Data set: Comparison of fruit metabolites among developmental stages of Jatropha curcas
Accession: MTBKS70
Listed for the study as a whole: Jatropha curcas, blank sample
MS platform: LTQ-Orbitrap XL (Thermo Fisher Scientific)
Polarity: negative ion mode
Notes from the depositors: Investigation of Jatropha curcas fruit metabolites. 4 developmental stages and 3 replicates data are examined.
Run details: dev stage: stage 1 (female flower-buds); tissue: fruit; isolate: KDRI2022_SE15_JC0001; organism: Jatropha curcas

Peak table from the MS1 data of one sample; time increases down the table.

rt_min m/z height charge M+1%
9.54 304.112 1.6e5 - -
9.57 721.202 3.7e5 1 25
9.57 389.071 1.7e5 1 18
9.57 797.218 1.6e5 - -
9.57 529.103 1.6e5 - -
9.60 346.055 8.5e5 - -
9.60 483.156 6.6e5 - -
9.60 283.103 3.6e5 - -
9.60 538.081 3.0e5 1 15
9.60 945.291 2.7e5 - -
9.60 549.166 2.5e5 - -
9.60 160.061 1.9e5 - -
9.60 220.082 1.8e5 - -
9.63 180.052 5.9e5 - -
9.63 134.054 4.8e5 - -
9.63 915.245 3.2e5 1 37
9.63 737.234 2.7e5 - -
9.63 695.187 2.7e5 - -
9.63 313.113 2.5e5 - -
9.63 929.261 2.0e5 - -
9.63 135.030 1.8e5 - -
9.63 855.260 1.7e5 - -
9.63 145.050 1.5e5 - -
9.63 927.282 1.4e5 - -
9.65 1091.313 2.7e5 1 46
9.65 1046.153 2.0e5 1 59
9.68 395.046 1.2e6 1 12
9.68 523.093 2.9e5 1 17
9.68 191.014 2.2e5 - -
9.68 191.026 1.7e5 - -
9.71 173.009 5.2e5 - -
9.71 913.229 1.8e5 1 39
9.74 627.983 9.0e5 1 21
9.74 191.023 6.9e5 - -
9.74 191.015 6.3e5 - -
9.74 191.024 5.1e5 - -
9.74 147.030 4.0e5 - -
9.74 191.027 1.9e5 - -
9.74 997.441 1.6e5 1 44
9.74 191.011 1.6e5 - -
9.77 1021.345 1.1e6 1 50
9.77 405.028 5.6e5 1 13
9.77 613.028 5.5e5 1 23
9.77 435.957 5.2e5 1 15
9.77 581.098 4.4e5 1 22
9.77 288.986 3.4e5 - -
9.77 407.004 2.9e5 - -
9.77 597.054 2.5e5 1 29
9.77 599.030 1.9e5 - -
9.77 806.418 1.8e5 1 29
9.77 191.008 1.4e5 - -
9.79 421.001 1.2e6 1 12
9.88 289.936 1.7e5 - -
9.91 389.071 1.8e5 1 23
9.94 295.103 2.7e5 - -
9.99 160.061 9.2e5 - -
9.99 159.030 6.4e5 1 10
10.02 133.014 6.3e5 - -
10.02 191.056 2.6e5 - -
10.05 254.114 3.5e5 1 12
10.11 865.295 1.6e5 - -
10.11 353.019 1.4e5 - -
10.14 331.066 5.4e5 1 12
10.14 283.103 2.3e5 - -
10.14 269.069 1.5e5 - -
10.20 384.092 2.7e5 1 22
10.20 232.046 2.3e5 - -
10.20 482.159 2.3e5 1 29
10.20 188.056 1.9e5 - -
10.26 177.040 5.8e5 - -
10.29 1321.646 1.5e5 - -
10.32 1147.690 1.5e5 - -
10.32 644.240 1.5e5 1 36
10.32 112.985 1.4e5 - -
10.35 172.061 2.4e5 - -
10.35 571.070 1.8e5 - -
10.38 553.195 1.6e5 1 29
10.41 204.087 1.0e6 1 8
10.41 243.098 1.4e5 - -
10.44 568.070 9.6e5 1 28
10.44 438.930 4.6e5 1 21
10.44 1449.790 1.9e5 - -
10.44 1049.287 1.5e5 - -
10.47 384.078 3.4e5 - -
10.47 528.164 2.3e5 - -
10.49 697.210 1.0e6 - -
10.49 349.105 9.8e5 - -
10.49 477.143 2.3e5 1 18
10.49 202.072 1.4e5 - -
10.52 350.097 2.5e5 1 21
10.55 509.170 1.5e5 - -
10.58 633.124 1.4e5 - -
10.61 649.099 2.3e5 1 24
10.64 264.967 8.0e5 - -
10.64 173.009 4.5e5 - -
10.64 151.007 2.1e5 - -
10.67 570.067 6.6e5 - -
10.67 222.956 5.4e5 - -
10.67 232.046 2.6e5 - -
10.70 698.213 3.9e5 1 21
